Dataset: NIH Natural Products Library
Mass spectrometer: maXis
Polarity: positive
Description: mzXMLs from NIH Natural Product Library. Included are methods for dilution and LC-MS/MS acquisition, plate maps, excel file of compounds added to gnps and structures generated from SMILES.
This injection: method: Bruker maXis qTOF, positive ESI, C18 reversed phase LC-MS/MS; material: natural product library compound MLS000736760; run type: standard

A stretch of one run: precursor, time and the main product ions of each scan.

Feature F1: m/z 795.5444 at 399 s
278.917 Th, 37; 365.188 Th, 34; 392.314 Th, 32; 397.880 Th, 40; 425.212 Th, 38; 425.257 Th, 43; 440.282 Th, 36; 449.235 Th, 32; 460.292 Th, 32; 531.259 Th, 34; 582.915 Th, 38; 589.855 Th, 35; 633.767 Th, 35; 649.060 Th, 33; 676.052 Th, 33; 793.535 Th, 42; 793.600 Th, 50; 795.544 Th, 100

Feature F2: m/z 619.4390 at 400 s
129.997 Th, 4; 140.957 Th, 3; 236.166 Th, 3; 266.049 Th, 3; 325.851 Th, 3; 361.830 Th, 3; 385.180 Th, 3; 423.466 Th, 4; 437.246 Th, 4; 537.240 Th, 3; 556.161 Th, 4; 587.987 Th, 3; 603.747 Th, 3; 604.364 Th, 3; 608.127 Th, 4; 616.638 Th, 3; 617.098 Th, 4; 619.440 Th, 100

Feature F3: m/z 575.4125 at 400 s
282.151 Th, 3; 284.003 Th, 3; 320.916 Th, 4; 329.732 Th, 3; 331.165 Th, 3; 354.692 Th, 4; 391.195 Th, 3; 393.214 Th, 3; 409.328 Th, 3; 439.394 Th, 3; 452.994 Th, 3; 477.475 Th, 3; 486.744 Th, 3; 493.574 Th, 3; 500.309 Th, 3; 552.216 Th, 3; 573.375 Th, 3; 575.415 Th, 100

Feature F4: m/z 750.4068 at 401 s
107.086 Th, 18; 166.122 Th, 13; 240.183 Th, 15; 277.818 Th, 15; 346.782 Th, 13; 362.122 Th, 13; 441.081 Th, 15; 475.277 Th, 12; 476.805 Th, 13; 521.224 Th, 19; 522.211 Th, 15; 653.320 Th, 16; 693.339 Th, 17; 694.354 Th, 17; 695.351 Th, 21; 709.381 Th, 100; 710.387 Th, 53; 711.379 Th, 35

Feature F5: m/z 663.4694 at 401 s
135.007 Th, 96; 140.827 Th, 84; 142.961 Th, 65; 172.095 Th, 98; 257.110 Th, 69; 263.119 Th, 84; 281.135 Th, 65; 282.783 Th, 73; 324.018 Th, 88; 327.078 Th, 69; 337.099 Th, 67; 337.878 Th, 69; 358.152 Th, 100; 371.162 Th, 69; 381.140 Th, 94; 408.383 Th, 67; 551.108 Th, 76; 629.386 Th, 82

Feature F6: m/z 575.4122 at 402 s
232.042 Th, 2; 254.119 Th, 3; 291.112 Th, 3; 302.169 Th, 3; 312.002 Th, 2; 331.161 Th, 3; 351.225 Th, 4; 352.958 Th, 2; 391.199 Th, 3; 411.203 Th, 2; 429.314 Th, 2; 438.655 Th, 2; 450.904 Th, 3; 544.563 Th, 3; 544.880 Th, 3; 571.835 Th, 2; 573.399 Th, 2; 575.413 Th, 100

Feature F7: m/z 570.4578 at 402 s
128.953 Th, 49; 133.085 Th, 100; 140.964 Th, 40; 147.074 Th, 64; 210.140 Th, 37; 265.945 Th, 40; 281.209 Th, 38; 297.276 Th, 43; 299.914 Th, 55; 309.203 Th, 44; 311.283 Th, 47; 337.099 Th, 40; 339.959 Th, 45; 393.214 Th, 48; 414.851 Th, 41; 487.227 Th, 49; 527.331 Th, 51; 533.340 Th, 52

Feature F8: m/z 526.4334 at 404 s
135.137 Th, 68; 184.891 Th, 87; 186.812 Th, 9; 212.164 Th, 62; 228.117 Th, 79; 238.130 Th, 77; 249.164 Th, 85; 252.876 Th, 66; 260.230 Th, 74; 332.179 Th, 100; 339.243 Th, 75; 342.274 Th, 53; 349.183 Th, 60; 371.164 Th, 89; 385.167 Th, 91; 413.170 Th, 68; 481.334 Th, 57; 484.352 Th, 55

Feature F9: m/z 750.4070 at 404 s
128.948 Th, 16; 133.985 Th, 16; 135.000 Th, 17; 173.138 Th, 17; 216.931 Th, 15; 380.972 Th, 20; 419.913 Th, 15; 463.345 Th, 19; 505.194 Th, 16; 525.234 Th, 16; 663.457 Th, 16; 693.354 Th, 21; 694.345 Th, 17; 709.377 Th, 90; 710.388 Th, 100; 711.388 Th, 42; 712.374 Th, 22; 713.378 Th, 15

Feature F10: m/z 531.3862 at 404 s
104.993 Th, 8; 119.089 Th, 10; 162.945 Th, 8; 185.115 Th, 9; 219.108 Th, 11; 234.833 Th, 8; 241.196 Th, 12; 271.189 Th, 9; 286.078 Th, 8; 309.824 Th, 11; 331.849 Th, 8; 343.272 Th, 11; 365.835 Th, 8; 389.999 Th, 8; 441.656 Th, 11; 528.047 Th, 8; 529.337 Th, 9; 531.387 Th, 100

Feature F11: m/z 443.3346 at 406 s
105.058 Th, 3; 142.077 Th, 4; 160.949 Th, 4; 175.960 Th, 3; 193.229 Th, 3; 250.186 Th, 3; 256.092 Th, 3; 259.114 Th, 3; 261.132 Th, 4; 283.915 Th, 2; 288.829 Th, 4; 322.261 Th, 3; 351.706 Th, 2; 375.819 Th, 3; 377.001 Th, 3; 385.277 Th, 3; 397.721 Th, 3; 443.334 Th, 100

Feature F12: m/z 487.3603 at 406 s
111.022 Th, 6; 123.121 Th, 9; 158.885 Th, 8; 190.137 Th, 8; 283.258 Th, 6; 308.928 Th, 6; 310.209 Th, 6; 330.824 Th, 6; 346.129 Th, 6; 346.696 Th, 6; 354.372 Th, 5; 365.146 Th, 8; 379.032 Th, 6; 394.769 Th, 7; 414.798 Th, 7; 429.268 Th, 7; 457.286 Th, 6; 487.362 Th, 100

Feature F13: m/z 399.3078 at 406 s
108.977 Th, 3; 109.105 Th, 12; 140.926 Th, 12; 147.079 Th, 13; 283.258 Th, 9; 292.994 Th, 8; 299.207 Th, 11; 310.090 Th, 9; 311.280 Th, 8; 351.161 Th, 7; 355.174 Th, 12; 365.686 Th, 9; 366.307 Th, 11; 383.408 Th, 12; 396.880 Th, 8; 397.312 Th, 17; 399.309 Th, 100

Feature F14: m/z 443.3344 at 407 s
145.992 Th, 6; 215.087 Th, 5; 226.185 Th, 6; 311.293 Th, 7; 357.074 Th, 7; 364.313 Th, 6; 388.137 Th, 9; 441.291 Th, 10; 443.336 Th, 100

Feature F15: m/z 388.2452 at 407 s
107.086 Th, 38; 121.106 Th, 60; 149.023 Th, 46; 149.098 Th, 62; 150.096 Th, 40; 157.091 Th, 49; 167.105 Th, 36; 176.104 Th, 51; 188.016 Th, 39; 193.082 Th, 38; 231.051 Th, 43; 231.202 Th, 45; 246.070 Th, 41; 276.119 Th, 100; 297.344 Th, 47; 329.236 Th, 42; 385.288 Th, 44; 388.248 Th, 65

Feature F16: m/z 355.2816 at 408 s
113.047 Th, 32; 117.090 Th, 46; 150.812 Th, 36; 159.136 Th, 32; 165.941 Th, 32; 184.882 Th, 38; 219.235 Th, 34; 230.015 Th, 35; 267.967 Th, 4; 301.158 Th, 41; 316.009 Th, 14; 342.130 Th, 25; 353.353 Th, 19; 355.282 Th, 100

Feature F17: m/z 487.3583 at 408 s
147.076 Th, 13; 187.171 Th, 10; 197.966 Th, 9; 205.101 Th, 10; 255.045 Th, 13; 255.156 Th, 16; 266.077 Th, 12; 285.167 Th, 14; 348.194 Th, 13; 356.883 Th, 9; 363.148 Th, 10; 379.101 Th, 10; 406.336 Th, 11; 417.208 Th, 9; 437.529 Th, 16; 485.118 Th, 14; 485.333 Th, 10; 487.358 Th, 100

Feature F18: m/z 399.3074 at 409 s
123.895 Th, 11; 153.951 Th, 13; 169.037 Th, 19; 208.972 Th, 14; 262.872 Th, 14; 276.187 Th, 15; 282.139 Th, 13; 283.260 Th, 14; 296.294 Th, 12; 306.351 Th, 6; 311.282 Th, 9; 333.318 Th, 9; 339.983 Th, 16; 343.128 Th, 9; 347.003 Th, 13; 354.210 Th, 13; 383.290 Th, 14; 399.309 Th, 100

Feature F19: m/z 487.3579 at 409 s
147.081 Th, 12; 158.003 Th, 9; 184.890 Th, 8; 247.887 Th, 7; 287.237 Th, 7; 311.289 Th, 7; 331.232 Th, 8; 364.282 Th, 12; 370.834 Th, 9; 383.142 Th, 8; 390.666 Th, 7; 402.170 Th, 9; 440.226 Th, 7; 444.265 Th, 7; 484.110 Th, 7; 485.114 Th, 10; 485.359 Th, 8; 487.358 Th, 100

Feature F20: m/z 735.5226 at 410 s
135.007 Th, 26; 184.039 Th, 22; 189.054 Th, 41; 199.001 Th, 22; 243.945 Th, 26; 261.094 Th, 31; 370.876 Th, 25; 385.174 Th, 22; 386.171 Th, 22; 387.157 Th, 46; 433.723 Th, 30; 471.325 Th, 23; 472.263 Th, 28; 532.864 Th, 31; 539.380 Th, 25; 596.037 Th, 23; 733.337 Th, 26; 735.519 Th, 100

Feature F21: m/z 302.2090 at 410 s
107.969 Th, 46; 113.104 Th, 33; 157.017 Th, 40; 212.235 Th, 100; 240.229 Th, 25; 258.279 Th, 30; 261.143 Th, 43

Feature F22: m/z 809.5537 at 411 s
178.913 Th, 14; 195.093 Th, 19; 213.017 Th, 18; 239.160 Th, 14; 299.272 Th, 15; 315.925 Th, 19; 358.294 Th, 13; 367.176 Th, 14; 385.184 Th, 20; 481.396 Th, 12; 518.690 Th, 11; 520.955 Th, 13; 600.278 Th, 12; 600.420 Th, 13; 766.751 Th, 12; 806.854 Th, 12; 807.522 Th, 15; 809.560 Th, 100

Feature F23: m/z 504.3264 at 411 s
121.102 Th, 76; 154.162 Th, 78; 155.991 Th, 54; 212.919 Th, 49; 232.060 Th, 65; 250.955 Th, 57; 290.136 Th, 66; 312.091 Th, 56; 379.168 Th, 50; 385.183 Th, 47; 397.172 Th, 65; 405.158 Th, 56; 415.181 Th, 100; 434.201 Th, 60; 451.181 Th, 47; 459.331 Th, 50; 502.286 Th, 60; 502.337 Th, 72

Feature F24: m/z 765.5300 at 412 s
158.964 Th, 8; 224.933 Th, 9; 226.952 Th, 17; 286.837 Th, 7; 331.233 Th, 7; 333.149 Th, 6; 360.865 Th, 7; 396.872 Th, 7; 419.171 Th, 6; 456.818 Th, 7; 479.337 Th, 7; 485.786 Th, 7; 642.434 Th, 8; 675.472 Th, 8; 696.858 Th, 7; 762.486 Th, 6; 763.498 Th, 8; 765.536 Th, 100

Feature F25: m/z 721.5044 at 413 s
95.086 Th, 6; 128.046 Th, 5; 128.957 Th, 6; 129.992 Th, 5; 142.056 Th, 6; 156.952 Th, 7; 193.044 Th, 6; 216.849 Th, 6; 266.861 Th, 6; 307.227 Th, 6; 317.147 Th, 6; 367.997 Th, 6; 437.243 Th, 6; 514.420 Th, 7; 525.287 Th, 9; 605.405 Th, 6; 646.694 Th, 7; 721.507 Th, 100

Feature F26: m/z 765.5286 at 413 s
181.955 Th, 11; 184.889 Th, 16; 201.003 Th, 10; 245.870 Th, 11; 276.906 Th, 10; 425.158 Th, 10; 428.864 Th, 10; 432.349 Th, 10; 453.171 Th, 10; 508.237 Th, 11; 522.305 Th, 10; 531.924 Th, 10; 535.326 Th, 10; 566.776 Th, 12; 575.882 Th, 11; 607.106 Th, 12; 659.746 Th, 11; 765.530 Th, 100

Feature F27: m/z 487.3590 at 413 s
129.868 Th, 83; 140.992 Th, 53; 150.080 Th, 51; 175.087 Th, 75; 185.059 Th, 64; 198.129 Th, 34; 205.104 Th, 100; 219.118 Th, 51; 232.294 Th, 59; 245.128 Th, 73; 260.157 Th, 90; 274.906 Th, 53; 295.103 Th, 75; 317.030 Th, 41; 387.052 Th, 58; 391.057 Th, 75; 413.255 Th, 53; 449.172 Th, 49

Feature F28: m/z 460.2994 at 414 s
158.976 Th, 47; 182.899 Th, 45; 187.051 Th, 91; 215.950 Th, 62; 240.986 Th, 100; 291.174 Th, 76; 303.016 Th, 58; 306.118 Th, 75; 311.280 Th, 71; 337.175 Th, 73; 339.320 Th, 56; 343.885 Th, 13; 348.168 Th, 36; 351.221 Th, 42; 370.268 Th, 93; 380.988 Th, 95; 457.337 Th, 69

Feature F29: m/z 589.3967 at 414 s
135.007 Th, 48; 172.022 Th, 37; 184.904 Th, 54; 201.864 Th, 40; 261.819 Th, 37; 311.259 Th, 40; 320.858 Th, 40; 360.143 Th, 33; 382.824 Th, 34; 385.183 Th, 41; 417.726 Th, 66; 461.334 Th, 40; 471.340 Th, 49; 511.733 Th, 41; 528.368 Th, 34; 574.087 Th, 34; 587.357 Th, 47; 589.391 Th, 100

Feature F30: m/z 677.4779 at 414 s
184.886 Th, 5; 226.946 Th, 4; 262.867 Th, 4; 267.101 Th, 6; 311.297 Th, 5; 340.120 Th, 5; 357.158 Th, 4; 383.182 Th, 5; 383.292 Th, 5; 385.191 Th, 4; 437.759 Th, 5; 482.279 Th, 6; 533.767 Th, 5; 558.388 Th, 5; 615.343 Th, 4; 621.381 Th, 5; 625.312 Th, 6; 677.482 Th, 100
